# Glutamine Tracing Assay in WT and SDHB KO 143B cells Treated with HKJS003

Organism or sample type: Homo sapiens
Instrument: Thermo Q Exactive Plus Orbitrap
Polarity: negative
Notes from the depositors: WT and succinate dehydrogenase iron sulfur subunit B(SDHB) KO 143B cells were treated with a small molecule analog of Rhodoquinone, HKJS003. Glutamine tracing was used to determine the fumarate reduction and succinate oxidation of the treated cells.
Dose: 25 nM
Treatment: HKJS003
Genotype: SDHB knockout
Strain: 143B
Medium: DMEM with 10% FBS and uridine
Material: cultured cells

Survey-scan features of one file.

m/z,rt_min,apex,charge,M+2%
93.045,6.02,1.8e5,-,-
203.067,6.02,1.3e5,-,-
168.027,6.02,1.2e5,-,-
177.041,6.02,1.0e5,-,-
124.990,6.02,1.0e5,-,-
149.054,6.02,6.8e4,-,-
315.081,6.02,6.8e4,-,-
106.048,6.02,4.6e4,-,-
189.040,6.07,2.6e5,-,-
167.034,6.07,2.0e5,-,-
208.020,6.07,6.4e4,-,-
77.968,6.07,5.5e4,-,-
180.989,6.07,4.7e4,-,-
269.119,6.09,7.4e4,-,-
94.992,6.09,5.8e4,-,-
119.034,6.09,5.6e4,-,-
99.008,6.09,5.4e4,-,-
76.003,6.12,2.4e5,-,-
135.055,6.12,2.1e5,-,-
119.060,6.12,1.9e5,-,-
98.035,6.12,1.4e5,-,-
127.050,6.12,1.1e5,-,-
155.035,6.12,1.1e5,-,-
229.084,6.12,1.1e5,-,-
143.036,6.12,1.0e5,-,-
193.073,6.12,9.0e4,-,-
76.987,6.12,8.9e4,-,-
185.046,6.12,8.8e4,-,-
84.019,6.12,8.4e4,-,-
138.019,6.12,8.3e4,-,-
137.046,6.12,8.0e4,-,-
100.998,6.12,6.9e4,-,-
94.040,6.12,6.8e4,-,-
201.089,6.12,6.6e4,-,-
141.066,6.12,6.5e4,-,-
135.038,6.12,6.5e4,-,-
144.019,6.12,6.4e4,-,-
141.030,6.12,6.4e4,-,-
79.029,6.12,6.3e4,-,-
131.043,6.12,6.2e4,-,-
84.027,6.12,5.7e4,-,-
160.070,6.12,5.6e4,-,-
182.057,6.12,5.4e4,-,-
226.084,6.12,5.4e4,-,-
72.992,6.12,5.3e4,-,-
151.070,6.12,4.8e4,-,-
180.077,6.14,7.9e4,-,-
106.048,6.14,5.2e4,-,-
111.044,6.14,4.6e4,-,-
99.044,6.17,5.3e4,-,-
136.039,6.17,4.9e4,-,-
117.928,6.17,4.7e4,-,-
242.078,6.19,1.8e5,-,-
206.046,6.19,9.6e4,-,-
188.939,6.19,7.7e4,-,-
215.093,6.19,7.7e4,-,-
151.039,6.19,4.6e4,-,-
117.020,6.21,1.5e5,-,-
188.094,6.21,9.7e4,-,-
141.091,6.21,8.1e4,-,-
155.045,6.21,6.5e4,-,-
234.932,6.21,6.3e4,-,-
164.065,6.21,4.7e4,-,-
215.068,6.21,4.6e4,-,-
268.925,6.21,4.5e4,-,-
162.959,6.24,2.9e5,-,-
228.932,6.24,1.6e5,-,-
143.035,6.24,1.1e5,-,-
118.004,6.24,7.4e4,-,-
187.081,6.24,5.0e4,-,-
144.110,6.24,4.9e4,-,-
194.939,6.26,1.2e5,-,-
204.913,6.26,8.7e4,-,-
127.014,6.26,7.5e4,-,-
281.116,6.26,7.4e4,-,-
90.970,6.26,4.6e4,-,-
90.932,6.26,4.5e4,-,-
180.033,6.29,2.1e5,-,-
131.070,6.29,6.6e4,-,-
207.088,6.29,5.0e4,-,-
180.957,6.29,4.5e4,-,-
117.020,6.31,1.5e5,-,-
153.030,6.31,1.2e5,-,-
115.029,6.31,9.2e4,-,-
132.039,6.31,8.5e4,-,-
172.051,6.31,8.0e4,-,-
117.045,6.31,7.8e4,-,-
244.906,6.31,7.5e4,-,-
158.054,6.31,7.4e4,-,-
145.086,6.31,7.0e4,-,-
94.040,6.31,6.4e4,-,-
217.073,6.31,6.3e4,-,-
92.032,6.31,6.2e4,-,-
147.055,6.31,6.2e4,-,-
178.933,6.31,6.0e4,-,-
96.984,6.31,4.9e4,-,-
155.071,6.31,4.8e4,-,-
312.012,6.32,4.8e4,-,-
185.118,6.34,1.0e5,-,-
168.049,6.34,5.8e4,-,-
133.065,6.34,5.8e4,-,-
178.903,6.34,5.6e4,-,-
142.050,6.34,5.0e4,-,-
150.001,6.34,4.8e4,-,-
121.059,6.34,4.7e4,-,-
130.094,6.34,4.6e4,-,-
146.081,6.36,1.4e5,-,-
107.037,6.36,9.9e4,-,-
233.078,6.36,5.4e4,-,-
74.992,6.38,6.3e4,-,-
117.020,6.43,1.3e5,-,-
283.079,6.43,1.1e5,-,-
150.017,6.43,5.6e4,-,-
135.038,6.43,4.8e4,-,-
297.071,6.46,5.9e4,-,-
87.039,6.46,4.8e4,-,-
152.995,6.48,1.6e5,-,-
156.063,6.48,7.9e4,-,-
200.173,6.48,5.3e4,-,-
174.954,6.51,1.1e5,-,-
182.047,6.51,9.7e4,-,-
262.029,6.51,7.0e4,-,-
123.030,6.51,5.7e4,-,-
174.030,6.51,5.3e4,-,-
156.954,6.51,5.1e4,-,-
187.073,6.51,5.0e4,-,-
144.066,6.51,4.6e4,-,-
255.133,6.53,2.1e5,1,-
201.049,6.53,9.1e4,-,-
153.091,6.53,6.6e4,-,-
134.972,6.53,6.2e4,-,-
155.946,6.53,4.8e4,-,-
207.012,6.55,6.8e4,-,-
178.933,6.55,5.2e4,-,-
99.044,6.55,4.7e4,-,-
290.037,6.56,9.4e4,-,-
122.967,6.58,1.2e5,-,-
106.036,6.58,5.7e4,-,-
101.034,6.58,4.6e4,-,-
206.067,6.60,1.7e5,-,-
116.067,6.60,8.5e4,-,-
116.079,6.60,5.4e4,-,-
124.039,6.60,5.4e4,-,-
118.050,6.60,4.9e4,-,-
159.102,6.60,4.7e4,-,-
251.105,6.63,9.4e4,-,-
187.097,6.63,8.8e4,-,-
122.071,6.63,8.1e4,-,-
180.077,6.63,7.5e4,-,-
144.110,6.63,6.2e4,-,-
256.086,6.63,4.9e4,-,-
279.100,6.63,4.9e4,-,-
83.013,6.63,4.8e4,-,-
198.954,6.65,6.6e4,-,-
282.085,6.67,1.4e5,-,-
77.968,6.67,6.2e4,-,-
95.060,6.67,5.8e4,-,-
348.006,6.68,4.9e4,-,-
146.035,6.70,3.1e5,-,-
213.089,6.70,3.0e5,-,-
210.078,6.70,2.7e5,-,-
216.089,6.70,2.6e5,-,-
214.073,6.70,2.5e5,-,-
183.067,6.70,2.3e5,-,-
185.083,6.70,2.1e5,-,-
174.078,6.70,1.6e5,-,-
162.078,6.70,1.6e5,-,-
159.030,6.70,1.5e5,-,-
147.030,6.70,1.5e5,-,-
182.046,6.70,1.4e5,-,-
176.046,6.70,1.4e5,-,-
158.035,6.70,1.1e5,-,-
142.040,6.70,1.1e5,-,-
215.093,6.70,9.6e4,-,-
253.085,6.70,9.5e4,-,-
162.030,6.70,9.4e4,-,-
257.116,6.70,8.9e4,-,-
217.073,6.70,8.2e4,-,-
226.109,6.70,7.5e4,-,-
147.055,6.70,7.4e4,-,-
119.043,6.70,7.1e4,-,-
165.019,6.70,6.5e4,-,-
144.019,6.70,6.0e4,-,-
113.060,6.70,5.8e4,-,-
220.084,6.70,5.7e4,-,-
142.050,6.70,5.4e4,-,-
234.100,6.70,5.2e4,-,-
158.072,6.72,1.4e5,-,-
135.019,6.72,1.2e5,-,-
177.041,6.72,1.0e5,-,-
213.078,6.72,9.7e4,-,-
117.045,6.72,7.8e4,-,-
187.081,6.72,5.3e4,-,-
119.035,6.72,5.1e4,-,-
173.083,6.75,3.5e5,-,-
138.066,6.75,3.3e5,-,-
97.039,6.75,2.4e5,-,-
134.071,6.75,2.3e5,-,-
146.054,6.75,1.9e5,-,-
107.037,6.75,1.8e5,-,-
